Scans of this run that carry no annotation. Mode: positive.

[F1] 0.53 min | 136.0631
mass|height
50.0138|102
51.0224|46
51.9400|157
53.0144|66
53.0383|22
53.9377|100
55.0266|91
55.9331|999
56.9332|36
60.9731|25
60.9862|103
65.0126|68
77.0425|48
81.9369|137

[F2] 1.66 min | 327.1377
mass|height
55.0546|303
70.0615|829
89.0371|999
91.0539|222
103.0585|261
115.0516|231
121.0455|198
165.0656|215
167.0721|560
175.0612|126
188.1024|354
206.2050|76
219.1049|254

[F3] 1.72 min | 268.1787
mass|height
51.0228|154
63.0220|84
65.0375|999
67.0173|92
68.9963|246
77.0375|644
78.0420|78
79.0533|109
91.0522|292
93.0563|72
103.0532|165
106.0626|128
115.0518|319
130.0645|73

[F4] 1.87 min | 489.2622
mass|height
62.9787|854
71.0832|694
78.0318|467
97.0290|945
117.0689|720
139.0352|551
144.0822|999
175.0887|338
179.0966|814
184.1174|256
202.1128|399
235.1183|520
359.2317|776
387.9918|319

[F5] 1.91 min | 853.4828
mass|height
264.1702|683
310.1684|363
354.2042|318
380.1730|353
407.2447|714
408.2432|340
435.2419|380
436.2509|366
508.2926|999
509.3001|423
554.3025|368
563.3395|424
653.3563|380
720.4488|578

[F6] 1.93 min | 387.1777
mass|height
51.0215|50
65.0397|37
69.0327|29
77.0376|573
78.0391|67
79.0529|671
80.0567|80
91.0514|116
103.0533|208
104.0524|33
105.0690|999
106.0723|78
119.0455|42

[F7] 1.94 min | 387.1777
mass|height
51.0217|40
57.0687|21
77.0374|579
78.0433|28
79.0531|458
80.0571|78
91.0544|66
103.0532|245
104.0600|26
105.0690|999
106.0708|180
119.0488|21
142.0646|23
202.0707|31

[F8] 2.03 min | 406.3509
mass|height
55.0423|216
56.0350|99
57.0596|524
58.0546|451
59.0559|122
68.0384|100
70.0528|999
71.0489|93
72.0338|88
72.0750|99
78.0299|74
82.0476|107
97.0713|184
105.0572|107

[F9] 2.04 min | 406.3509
mass|height
56.0427|138
57.0638|992
58.0597|288
59.0644|98
60.0388|119
68.0400|252
70.0569|999
72.0334|134
72.0725|59
86.0874|64
94.0169|72
132.0898|80
158.0747|68
258.0725|71

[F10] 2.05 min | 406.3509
mass|height
55.0347|34
57.0628|644
58.0580|354
70.0568|999
71.0757|152
74.0532|155
86.0833|54
87.0877|50
88.0659|53
90.0499|157
92.0360|92
102.0742|91
152.0538|56
329.0603|115

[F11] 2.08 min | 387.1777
mass|height
51.0184|42
55.0470|30
65.0296|23
77.0295|495
78.0331|34
79.0454|537
80.0496|30
91.0420|70
103.0204|27
103.0419|212
104.0469|22
105.0580|999
106.0597|79
211.0682|21

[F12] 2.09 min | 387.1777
mass|height
51.0147|39
65.0312|54
77.0295|644
78.0317|28
79.0455|369
91.0443|46
103.0430|171
104.0441|22
105.0579|999
106.0594|84
128.0470|21

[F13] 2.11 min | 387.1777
mass|height
55.0471|24
65.0316|57
77.0303|482
78.0345|44
79.0459|333
91.0426|87
103.0426|128
104.0480|26
105.0582|999
106.0620|74
119.0385|24

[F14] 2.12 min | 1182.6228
mass|height
566.2667|52
679.3887|52
736.4204|68
790.4381|75
806.4309|53
922.4783|49
1005.5362|264
1006.5353|198
1007.5142|73
1032.5952|90
1118.6194|999
1119.6228|711
1120.6240|239
1121.6255|64

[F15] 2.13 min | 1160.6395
mass|height
56.0428|808
86.0874|816
98.0490|305
173.1106|406
190.0308|999
201.1000|613
213.0649|359
219.1113|331
226.1523|749
266.1207|318
284.1259|291
300.1269|508
318.1365|983
530.1963|298

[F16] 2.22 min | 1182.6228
mass|height
207.0703|51
349.2343|41
589.3458|70
706.3686|57
936.5265|41
987.5394|45
1005.5422|197
1006.5323|109
1007.5175|63
1075.5919|72
1118.6180|999
1119.6244|687
1120.6224|201
1121.6289|81

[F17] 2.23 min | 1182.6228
mass|height
536.3583|57
589.4599|68
593.3846|41
649.4455|41
935.6964|48
987.7073|43
1005.7263|146
1006.7319|111
1007.7252|52
1118.8304|999
1119.0107|47
1119.8315|693
1120.8398|197
1121.8346|57

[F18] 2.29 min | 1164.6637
mass|height
442.2265|94
453.2446|71
554.3071|72
605.3437|107
736.4049|78
965.5302|78
1033.5497|132
1051.5769|395
1052.5767|298
1053.5968|140
1104.5874|77
1146.6206|71
1147.6494|120
1164.6600|999

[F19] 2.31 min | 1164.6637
mass|height
82.0226|107
441.2358|124
554.3065|107
575.3180|109
605.3423|123
623.3198|102
639.3215|106
736.7635|126
752.4035|120
1051.5667|468
1052.5734|161
1053.5717|229
1146.6324|128
1164.6537|999

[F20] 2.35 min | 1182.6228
mass|height
407.2556|72
482.2230|52
589.3538|124
590.3358|58
706.3669|48
987.5389|52
990.4964|67
1005.5383|293
1006.5377|180
1007.5847|53
1118.6188|999
1119.6239|724
1120.6171|284
1121.6194|74

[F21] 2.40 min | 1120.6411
mass|height
405.2370|124
595.2941|179
625.3417|134
651.3564|144
708.3740|195
709.3763|164
874.5145|205
880.4308|123
990.5403|167
1007.5516|965
1008.5519|589
1009.5479|290
1103.6301|151
1120.6355|999

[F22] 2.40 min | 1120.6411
mass|height
364.1404|145
538.2725|165
561.3152|146
595.2943|181
651.3546|140
879.4421|124
989.5416|136
992.5269|115
1007.5498|751
1008.5536|455
1009.5569|207
1103.6292|113
1103.6560|128
1120.6342|999

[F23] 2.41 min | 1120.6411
mass|height
441.2162|265
561.3071|155
595.2971|256
625.3439|256
708.3838|229
874.5057|150
876.5212|139
880.4301|157
1007.5481|687
1007.6018|237
1008.5453|575
1009.5598|333
1102.6127|239
1120.6270|999

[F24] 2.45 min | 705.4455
mass|height
57.0692|39
62.9807|986
83.0850|40
85.0267|25
86.0961|69
101.0580|41
104.9898|149
132.0953|30
167.0795|32
174.1224|37
186.9324|34
205.0776|999
206.0797|86
207.0759|36

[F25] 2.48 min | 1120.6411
mass|height
566.2974|95
623.3346|123
736.4128|79
761.4274|84
874.5093|79
875.5089|120
920.5202|83
989.5408|132
990.5405|128
1007.5522|753
1008.5540|510
1009.5504|140
1102.6085|149
1120.6370|999

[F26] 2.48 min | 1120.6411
mass|height
433.2633|92
520.2669|85
561.3249|171
623.3278|95
679.3844|119
736.4012|93
789.4234|90
874.4977|112
989.5364|149
1007.5541|822
1008.5577|505
1009.5527|168
1102.6171|111
1120.6375|999

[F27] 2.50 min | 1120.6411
mass|height
433.2785|104
490.2369|118
561.3163|98
674.4009|97
679.3757|139
736.4096|167
874.5068|109
1007.5511|741
1008.5503|355
1008.6130|150
1009.5461|103
1090.6215|98
1102.6133|120
1120.6372|999

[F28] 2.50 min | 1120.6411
mass|height
81.0672|106
223.1031|91
540.2867|94
566.3049|133
623.3232|100
679.3865|139
736.4041|114
761.4224|107
874.5133|94
1007.5498|476
1008.5501|304
1009.5525|102
1104.6310|128
1120.6359|999

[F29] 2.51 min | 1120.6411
mass|height
85.0626|231
207.0687|171
435.2696|158
548.2830|143
561.3215|195
567.3085|141
675.3925|148
874.4962|197
920.4960|149
1007.5435|461
1008.5549|714
1009.5841|142
1103.6379|175
1120.6270|999

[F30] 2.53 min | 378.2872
mass|height
55.0548|175
83.0831|70
92.0474|77
93.0563|289
106.0501|76
107.0592|284
117.0437|104
119.0589|183
166.0642|105
167.0711|999
168.0774|475
184.0969|515
185.1016|122
195.0864|112

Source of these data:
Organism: Antarctic bacteria
MS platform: Agilent QTOF
Medium: IMA
Treatment: lipopolysaccharide (LPS)
Project: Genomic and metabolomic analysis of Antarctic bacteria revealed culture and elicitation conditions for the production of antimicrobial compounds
